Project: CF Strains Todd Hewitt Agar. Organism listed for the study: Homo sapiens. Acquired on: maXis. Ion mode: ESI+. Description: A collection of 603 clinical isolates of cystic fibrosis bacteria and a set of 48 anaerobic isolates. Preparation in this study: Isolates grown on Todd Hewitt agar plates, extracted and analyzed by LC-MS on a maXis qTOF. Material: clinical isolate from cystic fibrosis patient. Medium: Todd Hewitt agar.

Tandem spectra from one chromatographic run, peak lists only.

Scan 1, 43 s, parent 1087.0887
masses: [166.084, 210.042, 251.152, 303.128, 727.253, 922.009, 922.120, 922.174, 923.017, 924.004]
heights: [31, 5, 5, 5, 5, 100, 8, 9, 26, 7]

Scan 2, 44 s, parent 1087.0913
masses: [164.089, 166.087, 453.225, 513.203, 535.139, 742.163, 922.010, 922.187, 923.011, 924.015]
heights: [4, 27, 5, 4, 4, 4, 100, 5, 33, 9]

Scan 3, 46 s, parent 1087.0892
masses: [102.065, 120.084, 166.086, 167.086, 169.104, 237.093, 444.226, 922.010, 923.016, 924.014]
heights: [3, 4, 14, 3, 4, 3, 3, 100, 25, 9]

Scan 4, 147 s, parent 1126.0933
masses: [144.095, 188.070, 190.078, 203.050, 205.095, 206.097, 540.264, 610.268, 877.692, 922.003]
heights: [15, 24, 14, 15, 100, 30, 14, 15, 15, 24]

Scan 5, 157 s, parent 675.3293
masses: [157.098, 215.135, 235.095, 241.133, 244.127, 258.089, 332.143, 341.216, 546.284, 675.328]
heights: [22, 20, 24, 20, 22, 18, 44, 18, 24, 100]

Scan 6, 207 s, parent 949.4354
masses: [168.045, 217.116, 229.156, 230.159, 401.860, 475.218, 476.221, 489.265, 610.376, 732.360]
heights: [10, 10, 100, 20, 8, 34, 17, 10, 9, 9]

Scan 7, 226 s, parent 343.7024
masses: [110.070, 112.089, 120.087, 155.082, 169.107, 197.105, 214.128, 215.132, 229.155, 255.115]
heights: [30, 37, 33, 35, 50, 29, 100, 45, 85, 41]

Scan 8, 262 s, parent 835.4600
masses: [229.153, 230.108, 292.127, 317.194, 421.179, 428.213, 440.245, 441.254, 686.399, 835.462]
heights: [95, 23, 34, 19, 27, 21, 33, 20, 22, 100]

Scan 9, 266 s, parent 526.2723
masses: [191.114, 217.133, 229.153, 245.109, 259.010, 356.152, 365.222, 370.191, 383.230, 399.198]
heights: [17, 26, 100, 15, 17, 17, 16, 15, 33, 35]

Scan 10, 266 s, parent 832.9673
masses: [229.153, 244.128, 245.111, 246.115, 341.171, 564.299, 827.430, 828.427, 831.451, 832.968]
heights: [42, 22, 100, 25, 21, 20, 44, 31, 23, 53]

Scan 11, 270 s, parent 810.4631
masses: [263.136, 309.201, 344.194, 360.190, 360.250, 361.195, 362.201, 459.258, 615.155, 681.400]
heights: [12, 4, 5, 100, 4, 17, 5, 10, 4, 4]

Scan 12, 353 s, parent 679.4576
masses: [130.999, 151.002, 195.017, 345.075, 389.982, 431.139, 439.125, 468.120, 476.041, 679.460]
heights: [10, 11, 10, 10, 11, 9, 9, 9, 10, 100]

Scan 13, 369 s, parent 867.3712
masses: [300.204, 437.191, 438.009, 438.208, 453.167, 454.169, 454.242, 455.170, 456.165, 625.169]
heights: [3, 3, 3, 4, 100, 30, 3, 12, 7, 3]

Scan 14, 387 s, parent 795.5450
masses: [117.091, 151.009, 173.116, 289.101, 301.004, 484.165, 543.050, 630.474, 705.004, 795.537]
heights: [12, 14, 13, 12, 14, 12, 14, 13, 15, 100]

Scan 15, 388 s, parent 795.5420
masses: [87.048, 117.090, 120.081, 185.127, 291.214, 465.431, 614.342, 693.008, 714.003, 795.542]
heights: [7, 7, 8, 7, 7, 8, 7, 7, 7, 100]

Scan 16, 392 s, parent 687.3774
masses: [317.143, 335.152, 336.153, 353.162, 384.899, 409.189, 410.191, 411.186, 413.265, 685.430]
heights: [9, 23, 6, 20, 4, 100, 24, 5, 5, 5]

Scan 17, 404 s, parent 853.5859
masses: [99.081, 175.130, 303.225, 369.354, 503.272, 661.725, 716.050, 735.398, 832.580, 853.585]
heights: [12, 11, 13, 14, 12, 12, 12, 13, 13, 100]

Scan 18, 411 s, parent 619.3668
masses: [126.030, 137.067, 175.038, 201.124, 203.063, 227.198, 269.202, 382.092, 386.965, 619.367]
heights: [16, 13, 13, 12, 14, 14, 12, 14, 12, 100]

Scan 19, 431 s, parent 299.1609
masses: [101.973, 158.067, 159.068, 160.070, 172.076, 172.110, 186.118, 196.107, 214.130, 221.878]
heights: [13, 13, 100, 16, 26, 13, 13, 13, 14, 15]

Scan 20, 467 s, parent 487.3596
masses: [134.999, 209.021, 249.957, 274.940, 275.109, 278.920, 338.310, 340.339, 403.168, 487.358]
heights: [10, 14, 12, 10, 11, 12, 10, 13, 12, 100]

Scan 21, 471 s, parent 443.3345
masses: [120.081, 164.932, 212.087, 261.949, 283.015, 283.260, 340.321, 341.319, 383.232, 443.333]
heights: [8, 9, 8, 8, 8, 17, 10, 9, 8, 100]

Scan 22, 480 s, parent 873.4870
masses: [111.083, 208.142, 221.088, 238.264, 311.256, 312.258, 460.798, 555.203, 685.440, 686.459]
heights: [10, 11, 11, 11, 100, 43, 12, 9, 10, 11]

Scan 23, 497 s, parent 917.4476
masses: [72.985, 339.287, 423.226, 449.117, 528.209, 562.337, 588.949, 607.200, 900.060, 917.447]
heights: [69, 59, 56, 57, 56, 62, 67, 68, 61, 100]

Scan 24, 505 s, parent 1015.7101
masses: [353.270, 357.245, 530.243, 656.723, 685.275, 685.434, 686.435, 687.239, 687.436, 777.532]
heights: [8, 8, 7, 8, 7, 100, 64, 8, 24, 8]

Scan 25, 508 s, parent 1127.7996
masses: [463.503, 464.283, 465.355, 465.449, 466.356, 466.425, 467.364, 469.441, 685.432, 744.413]
heights: [3, 3, 100, 3, 38, 5, 11, 3, 5, 3]

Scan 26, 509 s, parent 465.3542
masses: [102.092, 184.953, 191.100, 194.024, 311.293, 312.295, 353.223, 368.352, 450.432, 465.354]
heights: [16, 7, 7, 7, 36, 9, 8, 33, 8, 100]

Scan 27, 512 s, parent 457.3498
masses: [141.126, 163.152, 171.077, 175.110, 184.889, 227.118, 257.250, 294.193, 295.213, 457.349]
heights: [9, 9, 10, 8, 9, 9, 10, 9, 9, 100]

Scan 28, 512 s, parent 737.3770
masses: [133.084, 231.077, 232.085, 648.031, 679.420, 680.420, 681.415, 681.447, 735.446, 735.487]
heights: [14, 12, 13, 13, 100, 33, 24, 14, 21, 16]

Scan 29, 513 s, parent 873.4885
masses: [210.077, 218.921, 226.052, 304.161, 311.258, 312.262, 383.053, 429.263, 679.409, 790.949]
heights: [8, 10, 10, 9, 100, 23, 14, 10, 13, 8]

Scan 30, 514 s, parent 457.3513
masses: [109.066, 139.104, 185.111, 189.012, 196.176, 351.322, 361.129, 367.229, 454.666, 457.347]
heights: [19, 11, 13, 13, 13, 11, 13, 11, 11, 100]

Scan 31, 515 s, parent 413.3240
masses: [130.086, 135.043, 183.115, 186.962, 190.041, 248.990, 299.248, 305.091, 339.295, 413.323]
heights: [11, 10, 8, 9, 12, 8, 10, 15, 9, 100]

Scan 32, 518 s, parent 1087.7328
masses: [135.115, 162.044, 421.251, 425.286, 425.357, 426.290, 427.296, 479.295, 519.273, 1059.379]
heights: [8, 7, 11, 100, 7, 17, 8, 7, 6, 6]

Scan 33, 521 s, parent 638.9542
masses: [206.137, 215.164, 351.293, 371.240, 450.162, 463.409, 581.243, 581.375, 582.251, 637.305]
heights: [13, 19, 17, 15, 16, 13, 100, 14, 21, 96]

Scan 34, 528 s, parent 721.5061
masses: [175.136, 285.109, 495.285, 505.021, 551.330, 551.505, 663.452, 664.453, 685.432, 718.552]
heights: [18, 15, 17, 22, 23, 30, 26, 22, 100, 15]

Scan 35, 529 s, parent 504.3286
masses: [190.122, 236.127, 249.115, 254.140, 332.187, 388.244, 392.205, 444.308, 445.314, 504.329]
heights: [35, 17, 22, 22, 26, 19, 22, 51, 20, 100]

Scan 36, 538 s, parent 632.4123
masses: [259.167, 331.211, 348.148, 460.266, 521.290, 570.379, 572.387, 629.397, 630.392, 632.414]
heights: [17, 23, 24, 22, 18, 21, 25, 31, 16, 100]

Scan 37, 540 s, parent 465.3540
masses: [133.087, 147.113, 174.098, 239.142, 241.148, 311.088, 322.135, 421.314, 437.053, 465.356]
heights: [13, 12, 13, 13, 13, 15, 13, 13, 15, 100]

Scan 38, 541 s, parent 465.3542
masses: [139.820, 190.120, 191.108, 263.263, 352.209, 353.179, 353.231, 428.299, 463.312, 465.355]
heights: [8, 11, 13, 7, 7, 7, 17, 7, 11, 100]

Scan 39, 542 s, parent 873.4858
masses: [81.070, 208.007, 259.173, 291.003, 311.258, 312.071, 312.262, 326.063, 505.312, 548.470]
heights: [9, 10, 9, 9, 100, 10, 26, 10, 12, 9]

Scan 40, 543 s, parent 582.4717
masses: [242.142, 279.192, 311.294, 325.204, 327.230, 368.352, 369.361, 394.379, 559.869, 582.470]
heights: [20, 19, 42, 51, 24, 100, 57, 19, 23, 22]

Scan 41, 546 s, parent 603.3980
masses: [115.082, 184.889, 188.095, 193.106, 312.939, 327.228, 409.271, 431.246, 543.380, 603.404]
heights: [13, 13, 14, 17, 15, 18, 12, 13, 16, 100]

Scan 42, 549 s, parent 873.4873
masses: [135.115, 208.113, 210.111, 211.040, 213.109, 227.843, 245.115, 311.257, 312.261, 816.392]
heights: [10, 9, 9, 10, 24, 12, 9, 100, 34, 12]

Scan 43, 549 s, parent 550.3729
masses: [116.055, 137.135, 276.161, 322.155, 362.225, 378.227, 410.949, 446.038, 490.350, 529.063]
heights: [57, 54, 74, 100, 62, 68, 56, 53, 85, 56]

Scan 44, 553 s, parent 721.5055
masses: [405.166, 495.263, 551.497, 577.525, 607.381, 608.443, 663.447, 664.457, 685.433, 719.472]
heights: [17, 21, 16, 15, 18, 18, 34, 23, 100, 20]

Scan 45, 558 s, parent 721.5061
masses: [242.291, 495.274, 551.325, 551.500, 577.520, 578.512, 607.387, 608.395, 685.434, 686.442]
heights: [14, 19, 27, 21, 16, 23, 28, 14, 100, 17]

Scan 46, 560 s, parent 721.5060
masses: [103.078, 496.258, 551.329, 551.494, 578.536, 580.540, 607.393, 664.452, 685.435, 719.454]
heights: [11, 14, 10, 14, 13, 12, 15, 11, 100, 10]

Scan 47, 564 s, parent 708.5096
masses: [439.205, 495.262, 496.269, 551.327, 552.327, 607.387, 608.393, 609.391, 663.455, 664.452]
heights: [20, 61, 31, 100, 57, 93, 65, 27, 91, 49]

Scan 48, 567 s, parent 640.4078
masses: [87.045, 145.084, 200.119, 203.127, 229.144, 370.309, 379.826, 637.394, 638.419, 640.406]
heights: [33, 16, 16, 19, 15, 15, 15, 32, 19, 100]

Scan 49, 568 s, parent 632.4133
masses: [138.067, 248.140, 262.148, 266.139, 293.171, 308.146, 417.243, 597.883, 630.392, 632.410]
heights: [16, 15, 17, 18, 20, 19, 18, 15, 26, 100]

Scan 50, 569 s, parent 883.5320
masses: [157.095, 182.983, 377.297, 415.181, 529.300, 619.640, 685.433, 776.374, 818.501, 883.529]
heights: [11, 11, 13, 17, 12, 12, 25, 12, 12, 100]

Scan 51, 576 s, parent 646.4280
masses: [137.072, 234.150, 280.158, 422.204, 474.284, 534.302, 535.321, 586.406, 589.380, 646.429]
heights: [9, 17, 13, 9, 11, 16, 11, 12, 10, 100]

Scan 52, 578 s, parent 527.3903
masses: [105.073, 162.057, 175.038, 184.073, 255.239, 282.277, 394.174, 479.295, 525.282, 527.390]
heights: [13, 13, 13, 11, 14, 11, 12, 11, 18, 100]

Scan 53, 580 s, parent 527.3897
masses: [99.963, 214.989, 230.256, 242.279, 261.129, 315.081, 397.366, 430.491, 525.285, 527.391]
heights: [15, 12, 12, 11, 12, 13, 13, 13, 20, 100]

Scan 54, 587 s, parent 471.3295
masses: [136.112, 150.112, 153.052, 155.105, 210.109, 250.101, 305.130, 362.230, 363.233, 471.328]
heights: [54, 42, 69, 66, 58, 69, 55, 93, 89, 100]

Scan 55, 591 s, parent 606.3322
masses: [132.045, 133.048, 236.144, 382.084, 438.151, 439.145, 494.204, 550.274, 551.266, 606.331]
heights: [100, 28, 23, 22, 22, 36, 91, 52, 36, 37]

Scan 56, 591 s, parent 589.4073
masses: [199.130, 202.044, 216.818, 245.115, 286.136, 295.179, 305.167, 307.226, 413.264, 551.398]
heights: [100, 12, 15, 13, 13, 13, 14, 14, 36, 13]

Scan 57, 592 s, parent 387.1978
masses: [92.064, 113.095, 127.036, 149.023, 149.050, 154.994, 176.108, 341.190, 385.332, 387.197]
heights: [8, 6, 5, 100, 6, 6, 6, 12, 6, 13]

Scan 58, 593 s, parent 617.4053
masses: [87.047, 99.079, 157.119, 177.120, 184.886, 210.192, 227.135, 381.354, 615.579, 617.398]
heights: [23, 24, 38, 23, 24, 20, 24, 22, 28, 100]

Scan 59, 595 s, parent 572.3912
masses: [239.051, 248.128, 266.140, 400.240, 401.245, 460.264, 461.295, 513.369, 570.430, 572.386]
heights: [30, 40, 29, 23, 17, 19, 28, 20, 18, 100]

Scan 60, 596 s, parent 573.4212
masses: [247.104, 248.129, 267.139, 332.216, 405.227, 460.268, 461.292, 462.306, 527.354, 573.420]
heights: [23, 21, 14, 13, 13, 14, 25, 14, 14, 100]

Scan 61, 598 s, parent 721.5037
masses: [275.125, 286.820, 496.264, 551.326, 551.510, 607.390, 663.453, 681.452, 685.432, 719.472]
heights: [9, 9, 8, 24, 9, 11, 10, 9, 100, 9]

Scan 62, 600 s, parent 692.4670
masses: [210.082, 291.217, 521.318, 610.478, 632.453, 634.464, 689.443, 689.512, 690.517, 692.465]
heights: [18, 21, 20, 18, 58, 17, 21, 39, 36, 100]

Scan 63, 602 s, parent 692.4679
masses: [190.911, 193.048, 580.354, 632.454, 633.453, 689.438, 689.513, 690.447, 690.508, 692.471]
heights: [17, 17, 19, 34, 26, 21, 38, 17, 32, 100]

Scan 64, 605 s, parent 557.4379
masses: [136.017, 195.081, 284.814, 285.845, 303.146, 419.386, 515.320, 554.876, 555.413, 557.436]
heights: [6, 5, 5, 5, 5, 6, 8, 5, 8, 100]

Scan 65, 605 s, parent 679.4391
masses: [221.071, 239.094, 257.104, 381.267, 495.262, 551.329, 607.395, 608.388, 677.413, 679.445]
heights: [27, 32, 14, 17, 26, 31, 37, 24, 50, 100]

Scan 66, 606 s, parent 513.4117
masses: [125.132, 131.086, 295.152, 335.216, 349.022, 354.889, 471.817, 505.996, 511.314, 513.411]
heights: [2, 2, 2, 3, 2, 2, 2, 2, 2, 100]

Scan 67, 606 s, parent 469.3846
masses: [132.988, 175.036, 260.985, 270.286, 308.810, 403.316, 416.776, 427.300, 463.221, 469.386]
heights: [5, 5, 5, 5, 5, 5, 7, 5, 6, 100]

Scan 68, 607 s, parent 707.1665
masses: [157.122, 225.061, 355.067, 357.070, 551.332, 607.389, 608.394, 663.452, 664.457, 707.172]
heights: [17, 26, 45, 24, 26, 22, 20, 40, 29, 100]

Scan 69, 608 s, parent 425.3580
masses: [102.089, 157.105, 198.147, 201.163, 231.222, 307.149, 379.788, 409.334, 416.265, 425.359]
heights: [6, 7, 6, 9, 8, 9, 10, 8, 10, 100]

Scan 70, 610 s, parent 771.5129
masses: [203.125, 261.173, 262.176, 356.070, 408.242, 450.259, 496.322, 712.491, 769.031, 771.513]
heights: [29, 52, 30, 30, 33, 33, 34, 31, 54, 100]

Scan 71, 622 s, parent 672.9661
masses: [87.048, 117.090, 157.124, 203.124, 206.143, 235.169, 491.784, 538.981, 605.400, 670.421]
heights: [46, 36, 100, 41, 37, 60, 40, 37, 51, 48]

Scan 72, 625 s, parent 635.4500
masses: [115.084, 122.098, 125.101, 162.060, 364.220, 523.329, 593.388, 632.450, 633.437, 635.449]
heights: [17, 19, 18, 19, 18, 28, 17, 19, 57, 100]

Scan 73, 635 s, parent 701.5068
masses: [226.949, 434.273, 491.245, 507.356, 559.535, 561.490, 589.385, 698.444, 699.451, 701.505]
heights: [13, 10, 10, 11, 12, 17, 11, 19, 15, 100]

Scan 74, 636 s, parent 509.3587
masses: [217.160, 252.875, 316.808, 371.155, 397.234, 398.237, 467.333, 470.332, 507.329, 509.360]
heights: [14, 12, 13, 15, 28, 15, 14, 12, 16, 100]

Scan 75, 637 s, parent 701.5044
masses: [117.093, 157.122, 199.908, 226.949, 423.271, 561.490, 589.390, 617.414, 699.448, 701.506]
heights: [16, 30, 17, 14, 14, 16, 30, 16, 40, 100]

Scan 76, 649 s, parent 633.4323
masses: [158.969, 163.002, 263.957, 383.006, 409.188, 519.419, 521.310, 522.311, 631.407, 633.435]
heights: [13, 18, 13, 17, 17, 14, 32, 28, 16, 100]

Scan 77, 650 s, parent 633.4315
masses: [158.964, 223.055, 226.953, 323.127, 521.302, 522.307, 523.321, 623.803, 631.405, 633.430]
heights: [8, 9, 20, 8, 43, 11, 11, 8, 11, 100]

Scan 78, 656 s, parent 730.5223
masses: [161.129, 255.082, 255.118, 391.290, 685.444, 686.441, 687.443, 728.500, 728.560, 730.521]
heights: [13, 23, 13, 14, 12, 21, 16, 15, 15, 100]

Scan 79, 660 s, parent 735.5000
masses: [134.047, 158.964, 229.145, 237.070, 239.093, 250.992, 731.522, 732.530, 733.487, 735.503]
heights: [11, 9, 9, 14, 42, 9, 17, 20, 43, 100]

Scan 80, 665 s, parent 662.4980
masses: [105.001, 158.964, 252.873, 277.185, 372.157, 392.941, 420.320, 448.987, 552.318, 662.496]
heights: [13, 14, 13, 14, 12, 12, 16, 12, 13, 100]

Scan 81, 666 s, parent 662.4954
masses: [105.004, 154.994, 226.950, 352.770, 353.920, 387.267, 420.309, 550.376, 624.600, 662.495]
heights: [12, 11, 15, 11, 10, 10, 14, 17, 11, 100]

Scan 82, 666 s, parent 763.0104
masses: [99.099, 177.139, 206.143, 293.202, 481.286, 487.311, 545.430, 651.046, 760.546, 763.017]
heights: [93, 78, 98, 83, 83, 82, 83, 81, 85, 100]

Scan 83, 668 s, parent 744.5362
masses: [146.905, 158.961, 195.003, 200.112, 216.926, 342.866, 539.470, 671.589, 742.523, 744.539]
heights: [14, 18, 14, 14, 18, 14, 16, 13, 21, 100]

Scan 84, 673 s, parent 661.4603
masses: [97.098, 210.899, 216.922, 226.954, 226.974, 306.885, 478.317, 530.418, 549.330, 661.467]
heights: [18, 16, 17, 20, 27, 17, 17, 17, 24, 100]

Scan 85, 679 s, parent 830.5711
masses: [135.006, 226.949, 406.928, 420.878, 464.080, 496.400, 574.363, 826.594, 828.558, 830.574]
heights: [16, 44, 16, 15, 15, 16, 15, 30, 17, 100]

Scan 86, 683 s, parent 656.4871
masses: [174.997, 216.920, 223.091, 226.951, 320.108, 432.248, 544.358, 545.366, 546.367, 656.485]
heights: [11, 29, 10, 20, 12, 12, 20, 15, 12, 100]

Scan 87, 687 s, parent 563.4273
masses: [226.949, 282.282, 310.310, 451.300, 452.310, 560.525, 561.319, 561.370, 561.393, 563.429]
heights: [28, 34, 29, 30, 25, 39, 71, 21, 21, 100]

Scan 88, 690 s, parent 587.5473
masses: [158.964, 175.028, 177.048, 216.922, 306.916, 312.035, 393.369, 520.261, 565.886, 587.546]
heights: [18, 17, 17, 19, 15, 25, 16, 16, 15, 100]

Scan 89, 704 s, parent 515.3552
masses: [102.097, 149.138, 180.109, 311.173, 403.373, 427.498, 469.344, 513.384, 513.519, 515.356]
heights: [17, 13, 15, 10, 10, 15, 11, 12, 10, 100]

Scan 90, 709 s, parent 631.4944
masses: [458.288, 474.314, 475.315, 530.370, 531.376, 585.540, 586.438, 587.437, 588.434, 628.752]
heights: [13, 66, 30, 82, 49, 14, 100, 25, 17, 31]

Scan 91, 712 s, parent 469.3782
masses: [96.924, 109.103, 143.029, 162.047, 287.063, 287.173, 288.179, 337.255, 466.454, 469.378]
heights: [21, 24, 28, 19, 19, 39, 25, 24, 19, 100]

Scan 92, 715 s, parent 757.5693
masses: [115.074, 226.951, 231.023, 298.025, 352.887, 431.254, 481.286, 647.457, 754.487, 757.570]
heights: [12, 13, 12, 15, 16, 13, 15, 14, 12, 100]

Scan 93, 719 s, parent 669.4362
masses: [87.044, 107.964, 158.968, 176.066, 226.952, 362.923, 557.032, 586.432, 659.176, 669.435]
heights: [26, 26, 40, 28, 74, 29, 26, 30, 30, 100]

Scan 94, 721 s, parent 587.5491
masses: [156.087, 158.965, 167.106, 176.063, 200.980, 216.929, 474.309, 549.415, 553.336, 587.546]
heights: [12, 21, 14, 28, 12, 18, 24, 14, 13, 100]

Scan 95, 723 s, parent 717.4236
masses: [176.064, 226.951, 311.930, 312.044, 441.225, 497.277, 498.278, 499.282, 608.419, 717.416]
heights: [10, 9, 7, 8, 9, 100, 18, 15, 7, 11]

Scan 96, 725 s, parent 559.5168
masses: [106.973, 158.963, 216.923, 226.951, 288.979, 515.318, 557.454, 557.499, 557.581, 559.516]
heights: [16, 26, 38, 28, 20, 18, 22, 16, 17, 100]

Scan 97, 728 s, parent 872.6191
masses: [133.020, 176.074, 293.958, 298.035, 328.950, 418.207, 771.033, 829.962, 870.598, 872.622]
heights: [16, 17, 18, 16, 15, 15, 18, 17, 18, 100]

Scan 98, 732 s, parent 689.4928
masses: [226.946, 465.235, 465.272, 467.289, 577.367, 578.367, 686.422, 686.938, 687.536, 689.492]
heights: [18, 15, 15, 14, 21, 16, 23, 14, 45, 100]

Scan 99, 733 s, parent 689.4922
masses: [90.974, 158.965, 216.926, 226.953, 242.277, 577.368, 578.380, 686.452, 687.537, 689.498]
heights: [18, 20, 14, 11, 15, 31, 21, 14, 22, 100]

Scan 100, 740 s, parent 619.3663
masses: [113.067, 135.002, 162.047, 163.002, 216.923, 322.857, 491.295, 583.357, 617.570, 619.365]
heights: [16, 13, 13, 17, 14, 15, 13, 16, 19, 100]
